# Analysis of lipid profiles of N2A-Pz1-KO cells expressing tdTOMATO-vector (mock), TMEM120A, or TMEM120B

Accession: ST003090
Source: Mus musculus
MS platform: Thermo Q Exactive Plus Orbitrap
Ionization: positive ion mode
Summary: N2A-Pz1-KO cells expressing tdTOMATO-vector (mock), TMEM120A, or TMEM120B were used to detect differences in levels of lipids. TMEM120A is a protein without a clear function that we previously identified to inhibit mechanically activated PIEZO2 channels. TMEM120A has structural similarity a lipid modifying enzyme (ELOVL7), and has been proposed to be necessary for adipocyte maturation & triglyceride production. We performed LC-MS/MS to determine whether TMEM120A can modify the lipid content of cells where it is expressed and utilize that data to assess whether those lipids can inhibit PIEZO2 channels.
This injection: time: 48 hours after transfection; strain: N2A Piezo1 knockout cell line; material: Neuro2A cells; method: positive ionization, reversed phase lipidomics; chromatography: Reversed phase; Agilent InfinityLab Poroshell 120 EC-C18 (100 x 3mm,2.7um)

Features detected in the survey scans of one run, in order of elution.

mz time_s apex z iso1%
603.412 556 1.8e5 - -
440.373 557 1.1e6 - -
394.243 557 7.5e5 - -
375.250 557 5.8e5 - -
402.374 557 4.5e5 1 35
398.326 557 4.0e5 - -
330.300 557 3.2e5 - -
275.258 557 2.1e5 - -
225.221 557 2.0e5 - -
624.386 558 7.0e5 1 32
290.240 558 6.0e5 - -
454.389 558 4.6e5 - -
580.360 558 2.2e5 - -
399.198 558 3.0e5 - -
554.308 558 2.3e5 - -
490.292 559 8.5e5 1 31
343.190 559 3.2e5 - -
227.077 559 2.6e5 - -
598.371 559 2.4e5 - -
614.483 560 1.8e6 1 36
394.352 560 6.5e5 - -
574.453 560 6.0e5 - -
399.358 560 5.6e5 - -
321.239 560 5.1e5 - -
338.232 560 3.9e5 - -
441.376 560 3.4e5 - -
509.330 560 2.6e5 - -
321.206 560 2.0e5 - -
424.363 561 1.4e6 1 21
592.337 561 8.0e5 1 36
331.224 561 3.8e5 - -
588.469 561 3.2e5 - -
516.389 561 2.7e5 - -
314.341 562 5.4e5 - -
398.274 562 4.9e5 - -
327.272 562 4.1e5 - -
468.345 563 4.9e5 - -
603.298 563 2.8e5 - -
995.606 563 2.5e5 - -
354.300 563 2.5e5 - -
429.318 563 2.0e5 - -
534.295 563 1.2e6 1 31
600.323 563 4.6e5 - -
610.279 563 3.1e5 1 46
998.627 563 2.3e5 - -
645.298 563 2.1e5 - -
570.457 564 1.9e6 1 36
326.268 564 1.8e6 - -
999.639 564 4.2e5 1 61
1019.606 564 4.1e5 1 43
973.625 564 3.9e5 1 46
233.153 564 3.7e5 - -
778.995 564 2.4e5 2 86
471.307 564 2.3e5 - -
1118.648 564 2.1e5 - -
1013.653 565 1.3e6 1 66
623.316 565 1.0e6 1 37
531.329 565 5.2e5 2 40
554.392 565 4.6e5 1 25
372.216 565 4.5e5 1 39
597.459 565 3.2e5 - -
1021.622 565 3.0e5 1 76
298.346 565 2.8e5 - -
342.308 565 2.3e5 - -
620.391 565 2.2e5 - -
616.489 565 2.1e5 - -
496.691 565 1.9e5 - -
1039.669 566 1.4e6 1 53
618.360 566 3.4e5 - -
333.299 566 2.8e5 - -
523.338 566 2.6e5 - -
384.383 566 2.5e5 - -
496.305 566 2.2e5 - -
479.327 566 2.1e5 - -
623.475 566 1.8e5 - -
522.334 567 8.9e5 1 26
522.375 567 8.4e5 - -
299.258 567 6.6e5 - -
355.190 567 3.9e5 - -
1066.688 567 3.7e5 - -
497.362 567 3.6e5 - -
504.342 567 3.4e5 - -
284.331 567 3.1e5 - -
442.295 567 2.7e5 - -
1049.655 567 2.2e5 1 68
475.297 568 1.9e6 - -
492.323 568 1.2e6 1 28
341.305 568 8.4e5 - -
336.325 568 4.3e5 - -
293.247 568 4.2e5 - -
472.362 568 3.5e5 - -
1045.621 568 2.9e5 - -
363.310 568 2.5e5 - -
414.357 568 2.4e5 - -
450.415 568 2.3e5 - -
478.321 568 2.1e5 - -
892.655 568 2.0e5 - -
550.290 568 1.3e6 1 31
652.418 568 3.6e5 1 36
380.336 569 1.0e6 1 32
